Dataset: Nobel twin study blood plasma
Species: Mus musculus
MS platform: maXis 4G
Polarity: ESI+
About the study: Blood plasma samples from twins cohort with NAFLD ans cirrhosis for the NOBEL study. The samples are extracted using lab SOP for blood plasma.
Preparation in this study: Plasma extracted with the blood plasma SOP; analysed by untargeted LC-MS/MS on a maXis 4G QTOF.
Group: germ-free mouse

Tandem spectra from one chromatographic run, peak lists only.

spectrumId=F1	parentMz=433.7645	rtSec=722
#M/Z;Relative intensity
86.0984;0.64
124.9997;0.35
163.0159;0.63
169.0178;0.23
170.9937;0.29
184.0730;1.00
185.0134;0.18
191.0072;0.16
195.0013;0.17
211.0265;0.26
215.0341;0.17
252.0650;0.16
361.1656;0.36
369.1565;0.44
//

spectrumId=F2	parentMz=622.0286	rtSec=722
#M/Z;Relative intensity
184.0726;0.15
225.9300;0.06
233.1507;0.04
245.9368;0.06
246.9193;0.04
247.9304;0.06
269.9363;0.04
274.9348;0.03
287.9528;0.04
414.9677;0.05
475.9859;0.04
540.0095;0.15
619.4058;0.06
622.0288;1.00
//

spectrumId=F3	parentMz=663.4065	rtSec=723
#M/Z;Relative intensity
145.1028;0.03
184.0733;0.11
277.1454;0.03
327.0722;0.07
383.1346;0.06
484.3745;0.04
495.2366;0.06
495.2752;0.07
496.2669;0.09
551.3348;0.03
607.3307;0.06
608.3395;0.03
661.4456;0.04
663.4063;1.00
//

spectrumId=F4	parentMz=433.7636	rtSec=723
#M/Z;Relative intensity
86.0966;0.82
125.0013;0.67
140.9861;0.33
157.0149;0.31
163.0161;0.64
184.0748;1.00
185.0802;0.30
203.0176;0.33
229.0344;0.40
258.0040;0.27
264.2736;0.28
265.0738;0.31
361.1706;0.51
369.1557;0.54
//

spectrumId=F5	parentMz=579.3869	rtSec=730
#M/Z;Relative intensity
142.9788;0.02
184.0726;0.07
235.1710;0.02
238.0409;0.02
291.1196;0.02
314.2770;0.02
467.2599;0.07
468.2806;0.02
490.3238;0.02
523.3240;0.02
576.3773;0.02
576.4949;0.03
577.3763;0.10
579.3884;1.00
//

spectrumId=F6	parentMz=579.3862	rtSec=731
#M/Z;Relative intensity
104.1166;0.03
156.9807;0.02
184.0676;0.03
293.1375;0.03
361.7299;0.03
374.3390;0.03
377.7148;0.03
442.0760;0.02
468.2715;0.03
504.3394;0.02
576.4929;0.04
577.3776;0.13
577.5169;0.03
579.3865;1.00
//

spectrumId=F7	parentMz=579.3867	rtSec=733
#M/Z;Relative intensity
81.0727;0.05
85.1027;0.06
89.0578;0.06
175.1401;0.06
184.0702;0.07
367.3341;0.06
465.2419;0.12
466.2469;0.09
467.2602;0.06
507.3647;0.06
522.3132;0.06
523.3155;0.09
577.3713;1.00
579.3831;0.79
//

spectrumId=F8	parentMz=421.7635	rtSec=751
#M/Z;Relative intensity
86.0991;0.44
95.0879;0.14
124.9987;0.16
153.0225;0.15
163.0154;0.72
170.9923;0.13
176.9848;0.20
184.0748;0.24
185.0110;0.23
189.0031;0.14
225.0385;0.14
337.1668;1.00
338.1742;0.23
339.1617;0.29
//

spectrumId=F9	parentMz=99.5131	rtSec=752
#M/Z;Relative intensity
79.0024;0.23
83.9939;0.04
85.9139;0.06
88.0051;0.20
89.0036;0.30
91.0148;0.12
94.8848;0.15
97.0098;1.00
98.0077;0.34
//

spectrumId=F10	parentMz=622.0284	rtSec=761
#M/Z;Relative intensity
133.1028;0.04
165.9470;0.04
184.0738;0.07
228.9066;0.04
245.9426;0.05
246.9199;0.04
309.9496;0.04
329.9543;0.05
368.2486;0.04
393.9708;0.08
415.9702;0.04
540.0064;0.12
620.3844;0.06
622.0295;1.00
//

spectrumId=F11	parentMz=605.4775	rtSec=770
#M/Z;Relative intensity
85.1049;0.07
97.0678;0.14
99.0803;0.10
116.9620;0.08
176.0132;0.07
179.1454;0.21
180.9820;0.08
277.2158;0.12
293.2090;0.14
587.4686;0.30
602.4409;0.09
602.4866;0.09
603.4124;0.10
605.4778;1.00
//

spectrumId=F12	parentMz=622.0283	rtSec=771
#M/Z;Relative intensity
97.1000;0.05
227.9228;0.07
229.9176;0.05
267.9466;0.07
293.2132;0.32
294.2138;0.12
313.2744;0.19
367.2505;0.09
393.9704;0.07
455.9955;0.07
540.0061;0.06
605.4763;0.36
606.4766;0.11
622.0314;1.00
//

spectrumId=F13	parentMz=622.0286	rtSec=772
#M/Z;Relative intensity
184.0733;0.09
225.9285;0.04
269.9378;0.05
289.9478;0.04
293.2109;0.21
313.2740;0.13
367.2496;0.17
393.9708;0.06
477.9993;0.05
540.0070;0.07
605.4799;0.20
606.4844;0.13
619.4040;0.07
622.0280;1.00
//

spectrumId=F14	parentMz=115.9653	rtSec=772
#M/Z;Relative intensity
92.9506;0.15
115.9657;1.00
//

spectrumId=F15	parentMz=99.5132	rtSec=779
#M/Z;Relative intensity
88.0052;0.73
89.0031;0.24
93.0060;0.14
97.0104;1.00
98.0087;0.54
//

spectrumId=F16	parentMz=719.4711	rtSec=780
#M/Z;Relative intensity
125.0011;0.08
184.0737;0.85
185.0764;0.05
577.5163;0.04
607.3441;0.12
608.3475;0.06
663.3954;0.05
719.4686;1.00
//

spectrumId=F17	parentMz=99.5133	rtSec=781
#M/Z;Relative intensity
78.9993;0.28
83.9953;0.07
84.9481;0.05
88.0061;0.64
89.0034;0.29
97.0110;1.00
98.0075;0.06
//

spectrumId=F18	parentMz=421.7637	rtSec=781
#M/Z;Relative intensity
86.0983;0.27
124.9992;0.20
163.0161;0.32
170.9952;0.20
184.0741;0.51
185.0112;0.22
185.0782;0.16
189.0070;0.34
225.0408;0.27
239.0573;0.18
337.1682;1.00
338.1709;0.18
339.1650;0.38
421.7648;0.23
//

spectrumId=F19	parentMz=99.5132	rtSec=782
#M/Z;Relative intensity
79.0002;0.08
79.9973;0.16
83.9974;0.12
88.0053;1.00
89.0036;0.37
97.0104;0.94
98.0024;0.14
//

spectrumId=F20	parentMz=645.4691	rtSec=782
#M/Z;Relative intensity
125.0023;0.03
152.1091;0.03
184.0741;0.19
195.9235;0.03
236.9465;0.05
333.2050;0.15
334.2105;0.03
339.2855;0.03
389.2260;0.17
399.2220;0.03
477.2852;0.03
538.1976;0.03
613.4867;0.03
645.4701;1.00
//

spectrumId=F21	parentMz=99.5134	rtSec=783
#M/Z;Relative intensity
79.0000;0.19
80.0036;0.10
81.0353;0.08
84.9943;0.09
88.0050;1.00
88.0405;0.05
88.0572;0.08
89.0029;0.40
97.0077;0.49
98.0084;0.47
//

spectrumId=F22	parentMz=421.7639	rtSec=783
#M/Z;Relative intensity
86.0969;0.27
125.0007;0.39
163.0168;0.32
170.9952;0.20
174.9889;0.16
181.0262;0.22
184.0743;0.35
185.0108;0.18
189.0041;0.32
239.0566;0.19
337.1686;1.00
338.1718;0.17
339.1658;0.30
421.7630;0.19
//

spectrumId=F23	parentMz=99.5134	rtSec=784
#M/Z;Relative intensity
79.0021;0.14
83.9989;0.06
84.9456;0.05
88.0055;0.98
89.0034;0.14
97.0112;1.00
98.0091;0.33
//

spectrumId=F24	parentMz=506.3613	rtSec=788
#M/Z;Relative intensity
97.0996;0.12
119.1292;0.12
163.0171;0.14
181.0235;0.15
243.0904;0.14
245.0325;0.11
246.9549;0.14
364.2966;0.12
370.1169;0.13
387.9690;0.12
447.2784;0.21
473.1653;0.13
485.2562;0.14
506.3579;1.00
//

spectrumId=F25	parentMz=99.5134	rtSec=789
#M/Z;Relative intensity
79.0007;0.21
79.9991;0.09
83.9976;0.04
84.9961;0.04
88.0053;0.51
89.0047;0.12
97.0100;1.00
98.0085;0.29
//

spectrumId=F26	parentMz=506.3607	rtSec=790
#M/Z;Relative intensity
86.1012;0.09
125.0782;0.07
153.1660;0.07
189.0077;0.11
199.0188;0.09
246.9498;0.07
246.9916;0.07
277.2577;0.08
311.1108;0.07
340.7264;0.07
371.7251;0.07
469.1239;0.08
504.2596;0.09
506.3591;1.00
//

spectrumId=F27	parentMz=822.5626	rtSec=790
#M/Z;Relative intensity
86.0971;0.19
124.9999;0.10
146.9823;0.11
184.0739;1.00
502.3310;0.07
506.3556;0.06
617.5103;0.05
639.4955;0.63
640.5021;0.19
641.5012;0.05
763.4846;0.16
764.4989;0.09
820.6181;0.06
822.5643;0.61
//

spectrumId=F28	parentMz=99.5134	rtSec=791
#M/Z;Relative intensity
78.9999;0.10
79.9969;0.05
83.9980;0.12
88.0052;0.79
89.0034;0.31
97.0107;1.00
98.0082;0.34
//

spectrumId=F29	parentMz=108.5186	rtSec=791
#M/Z;Relative intensity
88.0052;0.88
97.0095;1.00
97.9448;0.31
98.0155;0.59
106.0156;0.46
107.0176;0.40
//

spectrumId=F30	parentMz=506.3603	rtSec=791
#M/Z;Relative intensity
81.0702;0.10
86.0971;0.14
98.1035;0.11
119.9623;0.08
123.0454;0.09
124.9983;0.12
130.0470;0.08
137.0033;0.08
184.0762;0.11
272.0179;0.08
485.2219;0.08
502.3365;0.08
503.6079;0.09
506.3582;1.00
//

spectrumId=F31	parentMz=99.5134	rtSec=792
#M/Z;Relative intensity
79.0004;0.25
83.9981;0.09
88.0057;0.66
89.0027;0.14
93.0056;0.06
97.0098;1.00
98.0086;0.43
//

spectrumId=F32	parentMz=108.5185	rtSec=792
#M/Z;Relative intensity
88.0062;0.50
96.0124;0.18
97.0119;0.35
98.0140;1.00
98.9516;0.10
102.9401;0.14
106.0140;0.09
107.0182;0.22
//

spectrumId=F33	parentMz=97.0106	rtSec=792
#M/Z;Relative intensity
79.0002;0.09
83.0489;0.12
84.0013;0.11
88.0060;0.22
97.0102;1.00
//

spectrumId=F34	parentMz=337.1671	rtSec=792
#M/Z;Relative intensity
131.0005;0.51
140.9992;0.49
153.0191;0.58
190.9968;0.45
199.0174;0.54
203.0243;0.55
212.0311;0.63
223.1072;0.48
239.0559;0.56
269.0243;0.51
315.2490;0.51
321.3149;1.00
335.1541;0.83
337.1631;0.94
//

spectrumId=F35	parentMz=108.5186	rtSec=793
#M/Z;Relative intensity
86.9912;0.22
87.9495;0.17
88.0043;0.52
94.0143;0.19
96.0145;0.15
96.8562;0.11
97.0107;0.34
97.0602;0.12
98.0142;1.00
106.0176;0.24
//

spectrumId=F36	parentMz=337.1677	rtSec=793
#M/Z;Relative intensity
82.0743;0.55
83.0219;0.76
83.0860;0.78
115.0741;0.57
128.1103;0.61
177.0235;0.64
185.0130;0.73
191.0021;0.58
199.0357;0.76
231.8705;0.57
253.0739;0.75
259.0621;0.57
335.1555;0.63
337.1710;1.00
//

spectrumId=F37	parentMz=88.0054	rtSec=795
#M/Z;Relative intensity
76.0036;1.00
76.9339;0.32
81.9954;0.46
85.0071;0.40
//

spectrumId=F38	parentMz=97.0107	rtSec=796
#M/Z;Relative intensity
79.0007;0.36
84.9519;0.04
85.0089;0.09
86.0075;0.07
88.0050;0.56
97.0120;1.00
//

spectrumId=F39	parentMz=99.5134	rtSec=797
#M/Z;Relative intensity
79.0006;0.13
79.9983;0.05
88.0052;0.65
89.0036;0.19
97.0105;1.00
98.0076;0.39
//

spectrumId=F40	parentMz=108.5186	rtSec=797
#M/Z;Relative intensity
78.0012;0.10
79.0008;0.11
79.9989;0.12
80.9348;0.10
85.0079;0.09
88.0049;0.85
89.0017;0.14
91.0016;0.14
97.0106;0.89
98.0140;1.00
100.0137;0.13
106.0164;0.17
//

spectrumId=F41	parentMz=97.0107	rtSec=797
#M/Z;Relative intensity
79.0016;0.17
85.0073;0.27
87.9601;0.05
88.0058;0.57
92.9482;0.05
93.0013;0.06
97.0108;1.00
//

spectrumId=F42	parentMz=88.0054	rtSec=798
#M/Z;Relative intensity
85.0058;1.00
//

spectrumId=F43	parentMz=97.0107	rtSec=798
#M/Z;Relative intensity
79.0005;0.06
83.9961;0.05
85.0100;0.20
86.0075;0.05
88.0063;0.35
94.0147;0.06
97.0108;1.00
//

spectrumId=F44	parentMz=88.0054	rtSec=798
#M/Z;Relative intensity
74.9985;0.40
77.9977;0.25
86.0279;0.11
88.0043;1.00
//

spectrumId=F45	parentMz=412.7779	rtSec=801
#M/Z;Relative intensity
86.0981;0.08
125.0016;0.10
163.0174;0.08
184.0776;0.05
319.1958;0.46
320.1930;0.05
337.2042;1.00
338.2106;0.21
341.2388;0.06
355.2163;0.12
359.2513;0.10
412.7771;0.14
//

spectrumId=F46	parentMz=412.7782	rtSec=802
#M/Z;Relative intensity
86.0978;0.05
125.0000;0.04
163.0158;0.09
319.1958;0.26
320.1972;0.06
337.2060;1.00
338.2072;0.19
355.2159;0.13
359.2451;0.04
412.7767;0.17
//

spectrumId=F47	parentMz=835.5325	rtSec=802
#M/Z;Relative intensity
109.1010;0.07
121.1072;0.06
124.9994;0.06
133.1037;0.07
184.0746;0.70
245.2312;0.06
263.2429;0.06
575.4340;0.07
575.5041;1.00
576.5079;0.49
577.5154;0.14
647.5010;0.34
648.5090;0.21
649.5115;0.08
//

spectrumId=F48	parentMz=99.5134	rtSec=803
#M/Z;Relative intensity
77.9994;0.11
79.0011;0.13
86.0196;0.04
87.0052;0.35
88.0052;0.53
89.0042;0.12
96.0098;0.34
97.0108;1.00
98.0083;0.23
//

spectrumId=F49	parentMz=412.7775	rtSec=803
#M/Z;Relative intensity
86.0972;0.07
163.0161;0.08
184.0723;0.07
319.1959;0.24
320.1998;0.05
337.2049;1.00
338.2081;0.17
341.2354;0.05
355.2133;0.12
412.7792;0.05
//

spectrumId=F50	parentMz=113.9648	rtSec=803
#M/Z;Relative intensity
82.0175;0.02
90.0016;0.07
90.9487;0.19
91.0008;0.09
92.0027;0.03
98.0081;0.03
99.0067;0.16
100.0076;0.06
100.9434;0.06
100.9965;0.04
102.0109;0.03
107.0130;0.03
108.0122;0.11
113.9642;1.00
//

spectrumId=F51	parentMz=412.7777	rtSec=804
#M/Z;Relative intensity
86.0968;0.10
125.0003;0.05
163.0156;0.09
184.0782;0.04
319.1949;0.30
320.1989;0.06
337.2070;1.00
338.2066;0.20
339.2157;0.05
341.2403;0.07
355.2158;0.13
356.2177;0.05
412.7769;0.15
//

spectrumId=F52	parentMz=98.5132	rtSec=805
#M/Z;Relative intensity
77.9993;0.22
79.0171;0.06
82.9963;0.05
87.0052;1.00
88.0044;0.20
96.0109;0.78
97.0099;0.38
//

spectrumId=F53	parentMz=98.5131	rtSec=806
#M/Z;Relative intensity
77.9991;0.18
87.0049;1.00
88.0051;0.14
96.0104;0.81
97.0099;0.14
//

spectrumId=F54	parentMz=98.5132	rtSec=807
#M/Z;Relative intensity
77.9998;0.15
87.0052;1.00
88.0060;0.11
96.0106;0.54
97.0105;0.18
//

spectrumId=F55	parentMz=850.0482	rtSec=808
#M/Z;Relative intensity
121.0985;0.06
175.9885;0.07
184.0738;0.06
236.9612;0.11
246.9296;0.04
552.2074;0.05
553.2184;0.06
563.9641;0.08
675.9772;0.09
807.9974;1.00
808.9996;0.16
850.0438;0.18
//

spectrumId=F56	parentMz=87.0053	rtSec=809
#M/Z;Relative intensity
77.0026;0.37
82.9817;0.13
82.9971;0.19
87.0068;1.00
//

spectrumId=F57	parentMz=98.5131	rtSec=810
#M/Z;Relative intensity
77.9999;0.15
87.0052;1.00
88.0057;0.05
96.0104;0.84
97.0109;0.17
//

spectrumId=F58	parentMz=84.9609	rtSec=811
#M/Z;Relative intensity
79.5014;0.08
80.5102;0.09
84.9607;1.00
//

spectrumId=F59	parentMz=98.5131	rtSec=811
#M/Z;Relative intensity
78.0004;0.17
82.9971;0.04
87.0051;1.00
88.0066;0.04
96.0107;0.69
97.0108;0.12
//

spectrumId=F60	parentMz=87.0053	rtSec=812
#M/Z;Relative intensity
77.0050;0.13
82.0000;0.10
87.0052;1.00
//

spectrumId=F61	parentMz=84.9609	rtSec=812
#M/Z;Relative intensity
78.4995;0.06
78.9997;0.05
84.9603;1.00
//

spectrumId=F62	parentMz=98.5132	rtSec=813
#M/Z;Relative intensity
78.0003;0.17
86.0080;0.06
87.0049;1.00
88.0057;0.10
96.0102;0.79
97.0102;0.13
//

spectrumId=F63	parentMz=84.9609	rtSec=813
#M/Z;Relative intensity
78.9996;0.05
81.0166;0.05
83.0127;0.04
84.9611;1.00
//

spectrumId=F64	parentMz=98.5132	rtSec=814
#M/Z;Relative intensity
78.0005;0.19
82.9983;0.07
86.0080;0.08
87.0052;1.00
96.0108;0.69
97.0113;0.15
//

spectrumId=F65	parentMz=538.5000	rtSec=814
#M/Z;Relative intensity
95.0099;0.13
149.9449;0.14
150.9649;0.11
246.9181;0.13
249.0079;0.12
457.7805;0.13
480.4757;0.12
483.9044;0.16
489.5038;0.18
498.4955;0.93
499.0048;0.25
507.4987;1.00
510.0179;0.12
514.1552;0.12
//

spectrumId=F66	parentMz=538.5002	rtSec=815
#M/Z;Relative intensity
86.0953;0.21
224.8702;0.12
250.9072;0.17
328.8461;0.11
408.2668;0.11
413.7608;0.15
419.1953;0.11
421.9641;0.11
451.4921;0.20
479.7752;0.16
498.4961;0.60
507.4955;1.00
508.0068;0.11
516.4995;0.11
//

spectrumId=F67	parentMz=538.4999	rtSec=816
#M/Z;Relative intensity
227.9265;0.11
289.9451;0.09
300.8238;0.11
340.8225;0.09
405.3329;0.12
447.8140;0.10
461.0811;0.09
468.7829;0.09
480.4932;0.11
495.2654;0.09
498.4904;0.51
498.9937;0.12
507.4953;1.00
517.0049;0.09
//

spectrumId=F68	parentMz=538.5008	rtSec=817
#M/Z;Relative intensity
115.9615;0.19
216.9568;0.18
321.9302;0.17
343.7737;0.15
397.6660;0.13
400.1425;0.13
426.8151;0.14
480.4738;0.15
498.4911;0.77
498.9922;0.13
507.4958;1.00
508.4995;0.15
509.9910;0.18
516.4975;0.28
//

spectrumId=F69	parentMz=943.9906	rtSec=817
#M/Z;Relative intensity
86.0996;0.13
110.0700;0.09
214.9192;0.09
238.0848;0.09
708.0751;0.10
734.0953;0.10
801.0179;0.09
811.9926;0.09
834.8883;0.10
851.5635;0.10
857.0540;0.12
867.6914;0.09
901.9343;0.10
943.9870;1.00
//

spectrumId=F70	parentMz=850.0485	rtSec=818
#M/Z;Relative intensity
160.9625;0.05
227.9279;0.16
236.9591;0.08
245.9411;0.06
297.9667;0.07
319.9327;0.11
579.6008;0.06
675.9775;0.08
682.6693;0.06
694.0002;0.05
808.0038;1.00
809.0042;0.15
810.0135;0.05
850.0424;0.27
//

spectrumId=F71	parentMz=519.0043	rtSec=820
#M/Z;Relative intensity
126.0235;0.16
178.9390;0.20
192.9653;0.13
208.0604;0.14
229.9222;0.34
312.8857;0.16
337.2472;0.19
360.7574;0.17
411.8020;0.15
459.4688;0.14
473.8109;0.14
492.5094;0.17
498.4914;0.47
507.4983;1.00
//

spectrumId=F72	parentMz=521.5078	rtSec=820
#M/Z;Relative intensity
170.9018;0.16
210.9264;0.20
236.9595;0.21
238.8140;0.15
308.9600;0.15
313.8157;0.17
316.9198;0.15
326.3316;0.17
398.2766;0.16
433.9431;0.26
476.1206;0.18
498.4963;1.00
507.4953;0.69
513.6158;0.15
//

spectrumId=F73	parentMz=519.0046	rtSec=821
#M/Z;Relative intensity
156.8900;0.17
244.9162;0.21
346.7971;0.20
354.8509;0.21
383.8015;0.21
394.1598;0.18
435.3393;0.17
457.2794;0.20
462.2727;0.29
480.2736;0.33
481.6908;0.20
498.4890;0.61
507.4976;1.00
508.3235;0.18
//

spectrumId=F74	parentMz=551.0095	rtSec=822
#M/Z;Relative intensity
115.9597;0.69
117.9602;0.10
133.9714;0.50
175.9894;0.13
229.9228;0.13
470.9890;0.13
525.9891;0.14
526.9948;1.00
527.4961;0.35
527.9886;0.42
528.9926;0.13
536.9908;0.22
537.4902;0.15
537.9982;0.16
//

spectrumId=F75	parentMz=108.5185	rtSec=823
#M/Z;Relative intensity
78.0002;0.13
86.0076;0.11
87.0050;1.00
95.0121;0.11
96.0111;0.51
99.9489;0.06
105.0146;0.06
//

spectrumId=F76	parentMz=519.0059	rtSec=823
#M/Z;Relative intensity
132.9307;0.16
247.9346;0.22
401.8567;0.16
409.8206;0.21
422.5024;0.15
454.7972;0.17
462.2610;0.41
480.2818;0.35
498.4886;0.88
499.0122;0.22
506.6928;0.16
507.5006;1.00
507.9941;0.20
511.1654;0.16
//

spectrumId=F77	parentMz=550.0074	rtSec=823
#M/Z;Relative intensity
115.9610;0.44
133.9689;0.23
391.9321;0.11
453.9456;0.08
508.9797;0.10
519.5013;0.10
525.9959;0.08
526.5159;0.11
526.9930;1.00
527.4944;0.37
527.9954;0.15
536.9963;0.12
537.5010;0.08
538.5016;0.08
//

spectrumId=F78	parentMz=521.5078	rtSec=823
#M/Z;Relative intensity
247.9306;0.13
284.9144;0.14
285.0585;0.14
338.8358;0.11
442.9959;0.17
451.4949;0.19
453.8246;0.10
470.2424;0.11
472.7326;0.11
498.4930;0.66
498.9933;0.17
507.4999;1.00
509.4987;0.11
513.2438;0.11
//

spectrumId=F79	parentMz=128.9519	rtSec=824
#M/Z;Relative intensity
86.9591;0.04
88.0008;0.04
88.9702;0.10
90.9501;0.04
96.0112;0.04
96.9395;0.03
100.9939;0.13
105.0335;0.03
106.0199;0.05
118.9433;0.06
118.9688;0.20
120.9655;0.03
126.0436;0.04
128.9527;1.00
//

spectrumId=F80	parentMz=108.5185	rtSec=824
#M/Z;Relative intensity
77.0033;0.04
77.9998;0.25
86.0067;0.09
87.0057;1.00
95.0123;0.06
96.0105;0.61
//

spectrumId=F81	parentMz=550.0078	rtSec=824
#M/Z;Relative intensity
95.0092;0.15
115.9605;0.63
133.9700;0.36
470.9948;0.26
480.9890;0.14
519.0036;0.18
519.5042;0.18
526.5030;0.18
526.9953;1.00
527.4862;0.29
527.9877;0.26
536.9991;0.23
537.4964;0.13
537.9967;0.31
//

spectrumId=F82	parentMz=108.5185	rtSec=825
#M/Z;Relative intensity
77.0030;0.04
78.0004;0.27
86.0068;0.09
87.0049;1.00
95.0114;0.13
96.0105;0.53
97.0084;0.05
99.0164;0.05
99.9475;0.05
//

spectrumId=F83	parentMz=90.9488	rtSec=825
#M/Z;Relative intensity
77.0140;0.21
78.9991;0.29
79.0212;0.47
79.9969;0.31
81.9380;0.23
87.0047;1.00
88.0053;0.92
88.0257;0.80
//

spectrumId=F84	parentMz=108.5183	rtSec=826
#M/Z;Relative intensity
78.0006;0.26
82.9970;0.05
86.0065;0.06
87.0049;1.00
96.0104;0.42
99.9495;0.11
//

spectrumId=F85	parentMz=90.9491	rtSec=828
#M/Z;Relative intensity
78.0022;0.18
79.0175;0.28
80.0011;0.16
87.0062;1.00
88.0051;0.82
89.0119;0.14
//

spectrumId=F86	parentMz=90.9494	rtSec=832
#M/Z;Relative intensity
77.0142;0.18
79.0011;0.41
79.0197;0.25
87.0043;1.00
88.0052;0.57
88.0245;0.28
89.0020;0.19
//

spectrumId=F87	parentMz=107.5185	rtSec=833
#M/Z;Relative intensity
77.0007;0.36
78.0015;0.14
84.0156;0.56
86.0075;1.00
87.0045;0.39
90.9038;0.12
93.0205;0.96
95.0128;0.17
96.0340;0.15
97.9559;0.13
104.0388;0.07
105.0132;0.23
106.0118;0.21
//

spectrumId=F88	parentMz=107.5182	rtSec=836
#M/Z;Relative intensity
77.0045;0.29
80.9405;0.12
82.9975;0.17
84.0182;0.26
86.0071;0.59
87.0058;0.53
88.9338;0.16
90.9058;0.14
93.0218;1.00
93.0572;0.14
95.0022;0.19
101.0392;0.08
102.0312;0.24
105.0280;0.10
//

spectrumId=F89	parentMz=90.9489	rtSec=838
#M/Z;Relative intensity
77.9990;0.70
79.0202;0.84
81.9355;0.20
87.0056;1.00
88.0037;0.53
88.0231;0.23
90.9484;0.53
//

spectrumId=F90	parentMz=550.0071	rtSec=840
#M/Z;Relative intensity
115.9608;0.38
130.9996;0.09
131.9758;0.08
133.9715;0.25
134.9718;0.10
212.9174;0.11
229.9246;0.14
234.9126;0.08
321.9352;0.09
471.0026;0.09
526.5007;0.13
526.9935;1.00
527.4916;0.33
528.0016;0.16
//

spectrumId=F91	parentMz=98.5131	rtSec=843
#M/Z;Relative intensity
77.9999;0.12
87.0051;1.00
96.0108;0.43
//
